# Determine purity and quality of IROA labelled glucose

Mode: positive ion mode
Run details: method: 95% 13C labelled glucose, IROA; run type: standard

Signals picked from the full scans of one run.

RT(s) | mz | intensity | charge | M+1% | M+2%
666 | 284.152 | 1.6e5 | - | - | -
666 | 89.507 | 1.5e6 | - | - | -
666 | 151.064 | 2.8e5 | - | - | -
667 | 99.014 | 4.9e5 | - | - | -
667 | 146.062 | 2.7e5 | - | - | -
667 | 163.054 | 1.6e5 | - | - | -
668 | 117.074 | 1.5e5 | - | - | -
668 | 218.984 | 1.6e5 | - | - | -
668 | 146.063 | 2.7e5 | - | - | -
668 | 151.078 | 1.8e5 | - | - | -
670 | 122.060 | 6.9e5 | - | - | -
670 | 82.066 | 1.5e5 | - | - | -
672 | 146.062 | 2.6e5 | - | - | -
672 | 184.486 | 1.7e5 | - | - | -
672 | 90.054 | 1.6e5 | - | - | -
672 | 151.089 | 2.3e5 | - | - | -
672 | 91.025 | 1.5e5 | - | - | -
673 | 122.060 | 5.6e5 | - | - | -
673 | 133.064 | 2.8e5 | - | - | -
673 | 146.063 | 3.1e5 | - | - | -
674 | 151.064 | 2.5e5 | - | - | -
674 | 81.521 | 2.2e6 | - | - | -
674 | 145.142 | 1.5e5 | - | - | -
674 | 83.038 | 1.5e5 | - | - | -
675 | 142.009 | 1.6e5 | - | - | -
675 | 99.014 | 4.9e5 | - | - | -
676 | 151.064 | 2.8e5 | - | - | -
677 | 157.159 | 1.5e5 | - | - | -
677 | 122.060 | 5.5e5 | - | - | -
677 | 88.024 | 4.2e5 | - | - | -
678 | 83.038 | 1.5e5 | - | - | -
680 | 114.967 | 1.7e5 | - | - | -
680 | 81.521 | 2.2e6 | - | - | -
680 | 99.014 | 5.0e5 | - | - | -
680 | 76.040 | 1.5e5 | - | - | -
681 | 146.063 | 3.2e5 | - | - | -
681 | 151.050 | 2.5e5 | - | - | -
681 | 197.059 | 1.9e5 | - | - | -
681 | 129.979 | 1.7e5 | - | - | -
681 | 151.065 | 2.8e5 | - | - | -
682 | 123.049 | 2.2e5 | - | - | -
682 | 143.070 | 1.6e5 | - | - | -
682 | 181.122 | 1.5e5 | - | - | -
683 | 140.115 | 1.5e5 | - | - | -
683 | 151.089 | 2.1e5 | - | - | -
683 | 122.060 | 4.8e5 | - | - | -
683 | 110.522 | 4.3e5 | - | - | -
683 | 191.164 | 1.5e5 | - | - | -
684 | 151.064 | 3.0e5 | - | - | -
684 | 236.113 | 1.7e5 | - | - | -
684 | 99.014 | 4.7e5 | - | - | -
685 | 133.064 | 2.3e5 | - | - | -
685 | 99.014 | 4.6e5 | - | - | -
685 | 151.064 | 3.0e5 | - | - | -
685 | 87.005 | 2.0e5 | - | - | -
686 | 148.035 | 1.8e5 | - | - | -
687 | 88.024 | 7.2e5 | - | - | -
687 | 89.507 | 7.9e5 | - | - | -
687 | 99.014 | 4.7e5 | - | - | -
687 | 186.185 | 1.7e5 | - | - | -
687 | 151.064 | 2.7e5 | - | - | -
687 | 151.050 | 2.0e5 | - | - | -
688 | 102.055 | 1.6e5 | - | - | -
688 | 519.139 | 1.5e5 | - | - | -
689 | 122.060 | 4.2e5 | - | - | -
689 | 133.064 | 2.9e5 | - | - | -
690 | 151.064 | 2.5e5 | - | - | -
690 | 136.039 | 2.1e5 | - | - | -
690 | 102.533 | 1.7e5 | - | - | -
691 | 151.064 | 2.8e5 | - | - | -
693 | 133.064 | 3.2e5 | - | - | -
693 | 174.061 | 1.7e5 | - | - | -
693 | 151.088 | 1.7e5 | - | - | -
693 | 299.126 | 1.6e5 | - | - | -
693 | 133.055 | 1.5e5 | - | - | -
696 | 114.965 | 1.5e5 | - | - | -
696 | 151.064 | 3.1e5 | - | - | -
696 | 169.086 | 1.5e5 | - | - | -
697 | 122.060 | 4.2e5 | - | - | -
697 | 133.064 | 2.9e5 | - | - | -
698 | 100.039 | 2.0e5 | - | - | -
698 | 184.486 | 1.6e5 | - | - | -
698 | 151.064 | 3.5e5 | - | - | -
698 | 99.014 | 3.4e5 | - | - | -
700 | 133.064 | 3.2e5 | - | - | -
700 | 99.014 | 4.0e5 | - | - | -
700 | 136.062 | 2.4e5 | - | - | -
700 | 151.089 | 2.3e5 | - | - | -
700 | 133.075 | 1.6e5 | - | - | -
701 | 104.034 | 1.6e5 | - | - | -
701 | 88.024 | 1.2e6 | - | - | -
702 | 105.037 | 7.2e5 | - | - | -
702 | 156.552 | 1.7e5 | - | - | -
702 | 108.081 | 1.6e5 | - | - | -
702 | 197.075 | 1.8e5 | - | - | -
702 | 212.111 | 1.6e5 | - | - | -
702 | 169.159 | 1.6e5 | - | - | -
702 | 207.985 | 1.7e5 | - | - | -
703 | 117.074 | 1.5e5 | - | - | -
703 | 145.955 | 1.6e5 | - | - | -
704 | 99.014 | 2.6e5 | - | - | -
704 | 151.088 | 2.0e5 | - | - | -
704 | 145.134 | 1.8e5 | - | - | -
704 | 151.064 | 3.1e5 | - | - | -
705 | 133.064 | 2.9e5 | - | - | -
705 | 151.050 | 1.9e5 | - | - | -
706 | 99.014 | 2.8e5 | - | - | -
706 | 157.981 | 1.6e5 | - | - | -
706 | 131.033 | 1.6e5 | - | - | -
706 | 519.139 | 1.6e5 | - | - | -
707 | 114.055 | 1.6e5 | - | - | -
707 | 152.071 | 1.8e5 | - | - | -
707 | 148.060 | 1.6e5 | - | - | -
708 | 125.964 | 2.3e5 | - | - | -
708 | 133.055 | 1.9e5 | - | - | -
708 | 88.024 | 1.4e6 | - | - | -
709 | 99.014 | 2.5e5 | - | - | -
710 | 102.055 | 1.5e5 | - | - | -
710 | 168.096 | 1.7e5 | - | - | -
710 | 133.064 | 3.0e5 | - | - | -
710 | 151.065 | 2.2e5 | - | - | -
711 | 151.089 | 2.1e5 | - | - | -
711 | 112.121 | 1.5e5 | - | - | -
712 | 136.062 | 2.3e5 | - | - | -
712 | 105.037 | 8.6e5 | - | - | -
712 | 197.059 | 2.0e5 | - | - | -
712 | 150.037 | 1.5e5 | - | - | -
713 | 89.045 | 1.5e5 | - | - | -
713 | 138.136 | 1.5e5 | - | - | -
715 | 205.195 | 1.9e5 | - | - | -
715 | 151.088 | 2.0e5 | - | - | -
715 | 89.045 | 1.5e5 | - | - | -
718 | 102.055 | 1.5e5 | - | - | -
718 | 104.033 | 2.0e5 | - | - | -
719 | 88.024 | 1.4e6 | - | - | -
